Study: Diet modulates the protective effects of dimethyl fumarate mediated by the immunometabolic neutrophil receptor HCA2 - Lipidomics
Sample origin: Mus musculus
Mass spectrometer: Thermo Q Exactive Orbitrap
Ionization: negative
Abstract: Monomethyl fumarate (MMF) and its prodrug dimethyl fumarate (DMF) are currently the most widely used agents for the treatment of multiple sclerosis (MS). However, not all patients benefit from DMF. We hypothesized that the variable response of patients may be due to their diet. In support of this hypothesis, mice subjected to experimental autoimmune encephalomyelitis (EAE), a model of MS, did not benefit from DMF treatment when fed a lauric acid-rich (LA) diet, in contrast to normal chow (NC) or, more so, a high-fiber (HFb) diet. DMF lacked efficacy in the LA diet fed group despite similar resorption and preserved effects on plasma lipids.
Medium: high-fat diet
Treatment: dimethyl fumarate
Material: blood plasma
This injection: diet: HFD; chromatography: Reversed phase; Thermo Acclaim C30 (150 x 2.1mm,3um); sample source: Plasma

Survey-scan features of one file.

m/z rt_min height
2513.617 7.89 2.2e5
2556.590 7.89 2.1e5
2624.585 7.89 1.9e5
2615.575 7.89 1.2e5
2653.595 7.89 1.2e5
1913.033 7.89 1.1e5
2726.562 7.89 1.1e5
1632.120 7.94 7.6e5
840.575 7.94 5.8e5
1582.104 7.94 5.4e5
712.493 7.94 5.3e5
816.531 7.94 5.0e5
1700.111 7.94 4.6e5
1650.091 7.94 3.1e5
1843.039 7.94 3.0e5
843.550 7.94 2.8e5
1584.113 7.94 2.8e5
1765.040 7.94 2.6e5
2550.635 7.94 2.5e5
908.564 7.94 2.4e5
2420.623 7.94 2.2e5
1836.084 7.94 1.7e5
2581.602 7.94 1.4e5
1714.088 7.94 1.4e5
938.576 7.94 1.3e5
2692.563 7.94 1.3e5
2708.559 7.94 1.3e5
2483.652 7.94 1.3e5
2720.576 7.94 1.2e5
2694.579 7.94 1.2e5
2683.557 7.94 1.2e5
2718.579 7.94 1.2e5
1643.092 7.94 1.1e5
1030.523 7.99 7.7e5
1744.092 7.99 7.3e5
1768.089 7.99 6.0e5
1801.065 7.99 6.0e5
870.586 7.99 5.0e5
1689.097 7.99 4.6e5
826.642 7.99 4.1e5
1869.052 7.99 3.9e5
752.523 7.99 3.8e5
1812.084 7.99 3.5e5
1790.055 7.99 3.4e5
1757.077 7.99 2.4e5
1937.036 7.99 2.3e5
1881.072 7.99 2.2e5
2572.595 7.99 1.8e5
2651.601 7.99 1.8e5
2539.619 7.99 1.8e5
2641.589 7.99 1.7e5
2657.572 7.99 1.6e5
2606.599 7.99 1.6e5
976.551 7.99 1.4e5
1825.070 7.99 1.3e5
1860.048 7.99 1.3e5
2608.600 7.99 1.2e5
2593.617 7.99 1.2e5
2627.586 7.99 1.1e5
2631.598 7.99 1.0e5
968.563 8.05 5.7e5
1087.496 8.05 5.0e5
1098.510 8.05 4.8e5
821.581 8.05 3.6e5
1155.484 8.05 3.5e5
1616.080 8.05 3.1e5
830.497 8.05 2.7e5
1036.552 8.05 2.5e5
1166.498 8.05 2.5e5
880.533 8.05 2.1e5
1684.059 8.05 2.1e5
823.598 8.11 4.8e5
969.494 8.11 4.6e5
782.499 8.11 3.0e5
763.577 8.11 3.0e5
995.512 8.16 4.2e5
804.519 8.16 2.0e5
906.549 8.16 1.7e5
888.502 8.22 7.4e5
784.551 8.22 3.7e5
808.514 8.22 3.5e5
835.599 8.22 3.3e5
956.488 8.22 2.9e5
1072.495 8.27 5.0e5
1582.105 8.27 3.7e5
1651.095 8.27 3.0e5
1544.093 8.27 2.3e5
1627.078 8.27 1.7e5
1786.074 8.27 1.4e5
1855.062 8.27 1.1e5
1721.081 8.27 1.1e5
1602.073 8.27 1.0e5
789.590 8.31 5.6e5
1742.078 8.31 3.4e5
988.544 8.31 3.2e5
1792.091 8.37 8.0e5
1633.122 8.37 7.7e5
1503.108 8.37 6.1e5
1674.095 8.37 5.5e5
770.511 8.37 3.8e5
1757.086 8.37 3.7e5
2599.641 8.37 3.2e5
1571.103 8.37 3.0e5
810.566 8.37 2.9e5
2479.646 8.37 2.5e5
834.564 8.37 2.1e5
1595.105 8.37 2.1e5
1620.119 8.37 2.0e5
1862.090 8.37 1.8e5
840.532 8.42 7.8e5
602.483 8.42 7.0e5
2429.670 8.42 6.7e5
688.492 8.42 6.5e5
2495.652 8.42 5.2e5
737.538 8.42 4.2e5
1529.127 8.42 3.9e5
1531.130 8.42 3.2e5
2497.658 8.42 3.1e5
932.564 8.42 3.0e5
791.598 8.42 2.9e5
792.593 8.42 2.6e5
2376.662 8.42 2.5e5
2438.671 8.42 2.2e5
755.539 8.42 1.5e5
820.571 8.48 7.1e5
760.555 8.48 5.1e5
1586.105 8.48 4.8e5
2384.694 8.48 4.0e5
867.549 8.48 3.4e5
791.589 8.48 3.1e5
764.556 8.48 2.2e5
2460.650 8.48 1.7e5
2388.688 8.48 1.6e5
2349.670 8.48 1.5e5
1771.104 8.48 8.9e4
745.503 8.54 7.9e5
1750.116 8.54 6.7e5
1647.130 8.54 5.1e5
1708.154 8.54 4.6e5
890.592 8.54 3.9e5
2488.691 8.54 3.7e5
2556.674 8.54 3.5e5
1819.105 8.54 3.4e5
2452.688 8.54 3.2e5
1716.113 8.54 2.3e5
806.535 8.54 2.0e5
1860.078 8.54 1.9e5
2520.668 8.54 1.7e5
908.517 8.54 1.7e5
771.520 8.61 2.3e5
920.608 8.61 1.9e5
885.549 8.66 8.2e5
839.562 8.66 3.6e5
721.611 8.66 3.5e5
1556.148 8.76 8.4e5
1604.088 8.76 5.3e5
1745.098 8.76 3.9e5
1598.091 8.82 4.8e5
1529.128 8.82 3.8e5
2526.639 8.82 3.8e5
2404.688 8.82 3.5e5
1600.093 8.82 3.5e5
265.859 8.82 3.1e5
843.549 8.88 6.5e5
746.513 8.88 5.3e5
908.564 8.88 4.4e5
808.538 8.88 3.7e5
896.603 8.93 7.0e5
789.591 8.99 7.5e5
2435.670 8.99 6.3e5
2409.661 8.99 6.2e5
794.531 9.05 8.1e5
802.706 9.05 4.7e5
884.565 9.05 3.0e5
2333.684 9.05 2.8e5
257.748 9.10 7.0e5
1550.099 9.10 6.9e5
859.533 9.10 6.3e5
689.561 9.10 6.2e5
257.525 9.10 5.9e5
279.233 9.10 5.5e5
671.468 9.10 4.5e5
2331.682 9.10 4.2e5
1605.149 9.10 3.5e5
390.032 9.10 3.2e5
697.483 9.10 2.6e5
257.629 9.10 2.4e5
343.995 9.15 6.8e5
819.547 9.15 5.9e5
810.530 9.15 3.8e5
1578.114 9.15 2.9e5
260.415 9.15 1.5e5
834.565 9.22 7.6e5
2411.670 9.22 7.0e5
293.176 9.22 5.1e5
2455.659 9.22 1.8e5
2395.714 9.28 7.0e5
2437.690 9.28 6.8e5
872.602 9.28 6.0e5
2481.668 9.28 3.6e5
